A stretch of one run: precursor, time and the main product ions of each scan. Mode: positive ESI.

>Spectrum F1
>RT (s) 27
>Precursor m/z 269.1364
* 86.0943 0.060
* 94.0371 0.074
* 110.0319 0.110
* 116.0698 0.066
* 119.0349 0.076
* 121.0613 0.088
* 132.1033 0.078
* 137.0446 1.000
* 138.0429 0.151
* 152.0533 0.103

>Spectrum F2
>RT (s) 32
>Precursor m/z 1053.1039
* 132.0998 0.095
* 204.0611 0.084
* 214.0589 0.057
* 220.0405 0.161
* 221.0410 0.056
* 687.8760 0.069
* 922.0118 1.000
* 922.1467 0.068
* 923.0089 0.182
* 992.9326 0.063

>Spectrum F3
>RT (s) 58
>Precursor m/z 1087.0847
* 166.0857 0.330
* 167.0908 0.072
* 199.0829 0.083
* 204.0411 0.061
* 265.0343 0.091
* 896.5817 0.094
* 922.0096 1.000
* 923.0141 0.150
* 923.2198 0.060
* 932.4310 0.083

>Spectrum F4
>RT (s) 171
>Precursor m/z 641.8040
* 86.0591 0.301
* 143.1170 0.289
* 171.0789 0.439
* 171.1118 0.301
* 347.6827 0.234
* 456.2075 0.231
* 471.7181 0.459
* 556.7538 1.000
* 557.2492 0.751
* 557.7526 0.306

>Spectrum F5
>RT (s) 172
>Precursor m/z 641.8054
* 143.1172 0.174
* 171.0741 0.223
* 471.7169 0.689
* 472.2223 0.257
* 473.2113 0.169
* 500.7416 0.159
* 556.7536 1.000
* 557.2521 0.681
* 557.7493 0.318
* 641.8118 0.245

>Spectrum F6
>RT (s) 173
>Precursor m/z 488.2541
* 129.0993 0.274
* 143.0786 0.274
* 143.1151 1.000
* 155.0793 0.210
* 171.0785 0.202
* 187.1064 0.299
* 300.1180 0.276
* 373.1824 0.212
* 468.2400 0.200
* 486.2419 0.236

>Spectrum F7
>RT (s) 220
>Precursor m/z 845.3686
* 101.0718 0.224
* 213.0879 0.292
* 230.1098 0.239
* 341.1476 0.751
* 470.1855 0.792
* 551.2352 0.430
* 618.2401 0.286
* 635.2706 1.000
* 636.2722 0.362
* 680.2974 0.558

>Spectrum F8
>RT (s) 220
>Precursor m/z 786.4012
* 120.0832 0.220
* 183.1500 0.275
* 203.1022 0.299
* 211.1449 0.244
* 277.1202 0.242
* 300.1548 1.000
* 301.1590 0.216
* 374.1682 0.254
* 510.2973 0.495
* 556.3222 0.244

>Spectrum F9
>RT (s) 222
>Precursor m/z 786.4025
* 110.0669 0.115
* 183.1538 0.118
* 186.0858 0.110
* 263.1440 0.113
* 277.1190 0.153
* 300.1553 1.000
* 301.1591 0.248
* 356.1599 0.134
* 416.1709 0.115
* 584.2975 0.111

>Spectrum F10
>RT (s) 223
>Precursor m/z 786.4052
* 203.0982 0.114
* 204.1071 0.122
* 277.1210 0.178
* 298.1597 0.129
* 300.1570 1.000
* 301.1586 0.146
* 302.1028 0.109
* 356.1537 0.109
* 374.1699 0.221
* 442.1608 0.124

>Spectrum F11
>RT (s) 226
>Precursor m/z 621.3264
* 120.0810 0.357
* 189.1215 0.311
* 233.1674 0.354
* 235.1056 0.284
* 263.1017 0.407
* 286.1422 0.339
* 320.1251 0.429
* 405.2118 1.000
* 406.2134 0.206
* 433.2057 0.232

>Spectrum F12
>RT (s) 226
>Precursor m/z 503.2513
* 84.0765 0.114
* 110.0712 0.121
* 120.0916 0.117
* 131.0691 0.109
* 201.1239 0.106
* 229.1544 1.000
* 237.1221 0.147
* 246.9590 0.108
* 247.1086 0.139
* 302.1237 0.115

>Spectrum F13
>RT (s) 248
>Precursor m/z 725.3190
* 130.0630 0.133
* 172.1118 0.125
* 229.1547 1.000
* 300.1578 0.127
* 430.1849 0.137
* 462.2345 0.137
* 571.2954 0.155
* 689.3162 0.139
* 697.1038 0.178
* 697.7128 0.127

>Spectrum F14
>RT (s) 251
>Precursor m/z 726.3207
* 143.0421 0.156
* 204.1349 0.140
* 217.1176 0.149
* 229.1540 1.000
* 230.1603 0.232
* 303.1544 0.175
* 533.3209 0.145
* 574.8782 0.140
* 584.1903 0.140
* 614.6388 0.140

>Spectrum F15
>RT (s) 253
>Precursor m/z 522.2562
* 188.0677 0.210
* 203.0664 0.236
* 205.0979 0.247
* 227.1024 0.325
* 228.1033 0.183
* 302.1501 1.000
* 303.1526 0.287
* 304.1107 0.165
* 326.1703 0.236
* 371.1936 0.185

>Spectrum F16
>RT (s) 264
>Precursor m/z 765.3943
* 155.0831 0.149
* 205.0989 0.131
* 226.1544 0.334
* 227.1630 0.142
* 254.1458 0.102
* 302.1512 1.000
* 303.1497 0.262
* 365.1772 0.128
* 436.2532 0.110
* 555.2931 0.167

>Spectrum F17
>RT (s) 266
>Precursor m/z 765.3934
* 187.1073 0.083
* 213.1651 0.085
* 226.1550 0.103
* 268.1406 0.083
* 298.1605 0.094
* 302.1519 1.000
* 303.1524 0.248
* 370.1096 0.083
* 420.9180 0.085
* 555.2864 0.100

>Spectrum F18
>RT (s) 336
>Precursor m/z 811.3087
* 256.1235 0.062
* 329.9131 0.075
* 409.1653 0.083
* 425.1371 1.000
* 426.1425 0.170
* 427.1378 0.144
* 428.1346 0.072
* 435.1876 0.061
* 677.9957 0.068
* 718.9951 0.064

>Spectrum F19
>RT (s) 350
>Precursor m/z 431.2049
* 106.0725 0.179
* 119.0820 0.160
* 120.0828 0.121
* 133.0629 1.000
* 137.0443 0.135
* 140.9952 0.127
* 184.0658 0.116
* 202.1091 0.121
* 284.1881 0.129
* 326.2225 0.114

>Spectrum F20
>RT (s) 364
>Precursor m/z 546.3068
* 107.0838 0.146
* 111.0410 0.146
* 119.0846 1.000
* 120.0866 0.207
* 130.1581 0.188
* 132.0999 0.144
* 135.0787 0.398
* 281.1411 0.169
* 383.0656 0.146
* 437.1986 0.154

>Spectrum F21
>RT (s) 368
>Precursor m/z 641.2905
* 119.0852 0.217
* 233.0753 0.303
* 242.0788 0.334
* 300.1147 0.823
* 367.1497 1.000
* 367.6526 0.439
* 434.1862 0.315
* 434.6852 0.382
* 437.1952 0.537
* 438.1938 0.241

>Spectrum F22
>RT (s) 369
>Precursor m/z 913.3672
* 437.1944 0.972
* 438.1992 0.708
* 439.1968 0.411
* 495.1506 0.292
* 496.1500 0.173
* 499.1655 1.000
* 500.1683 0.240
* 501.1686 0.260
* 502.1745 0.178
* 866.2783 0.136

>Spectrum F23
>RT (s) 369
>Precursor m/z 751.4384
* 159.1136 0.077
* 268.0524 0.088
* 335.2154 0.098
* 337.2281 0.147
* 337.2689 0.080
* 341.1642 0.082
* 437.1941 1.000
* 438.1953 0.461
* 438.2578 0.085
* 439.2031 0.147

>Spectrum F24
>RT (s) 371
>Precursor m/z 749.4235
* 164.0227 0.107
* 184.0716 0.224
* 359.1281 0.102
* 421.7004 0.099
* 437.1929 1.000
* 438.2013 0.400
* 453.1969 0.110
* 538.1561 0.101
* 605.5475 0.187
* 689.3413 0.110

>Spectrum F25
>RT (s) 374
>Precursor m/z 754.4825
* 128.9522 0.060
* 133.0635 0.059
* 184.0693 0.158
* 312.8243 0.082
* 340.2689 0.058
* 437.1957 1.000
* 438.1971 0.412
* 439.1942 0.102
* 453.1660 0.057
* 572.0318 0.067

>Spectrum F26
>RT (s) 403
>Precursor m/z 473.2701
* 120.9633 0.073
* 177.1207 0.083
* 274.8050 0.071
* 313.2723 0.210
* 335.2581 0.116
* 344.9931 0.066
* 415.2240 0.275
* 433.2319 1.000
* 433.2938 0.094
* 434.2352 0.124

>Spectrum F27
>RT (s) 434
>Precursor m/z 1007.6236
* 104.1060 0.131
* 341.3052 1.000
* 342.3093 0.312
* 482.3260 0.572
* 483.3270 0.265
* 484.3196 0.147
* 522.2919 0.179
* 524.3671 0.129
* 526.2852 0.249
* 680.1708 0.131

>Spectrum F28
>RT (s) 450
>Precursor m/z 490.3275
* 113.0548 0.138
* 272.8414 0.140
* 287.1529 0.142
* 313.1619 0.148
* 320.1372 0.136
* 367.3214 0.267
* 429.2905 0.129
* 447.2852 1.000
* 448.2885 0.297
* 490.3322 0.136

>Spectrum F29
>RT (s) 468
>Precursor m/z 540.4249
* 102.0881 0.268
* 123.1165 0.186
* 131.0827 0.175
* 184.0729 0.388
* 283.2642 0.333
* 284.2672 0.195
* 340.3205 1.000
* 341.3244 0.417
* 366.3350 0.175
* 540.4205 0.371

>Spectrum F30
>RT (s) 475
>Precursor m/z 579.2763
* 62.8934 0.160
* 86.0918 0.265
* 119.0869 0.149
* 293.2177 0.160
* 395.3487 0.449
* 408.4358 0.132
* 439.4198 0.221
* 561.2495 0.145
* 576.4077 0.279
* 579.2751 1.000

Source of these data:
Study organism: Homo sapiens
Instrument: maXis
Preparation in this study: Sputum-derived communities cultured in tubes, sectioned by depth, extracted with solvent; LC-MS/MS on a Bruker maXis.
Run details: material: sputum culture section
Project: 3D WinCF Tubes
Tags: cystic fibrosis
Repository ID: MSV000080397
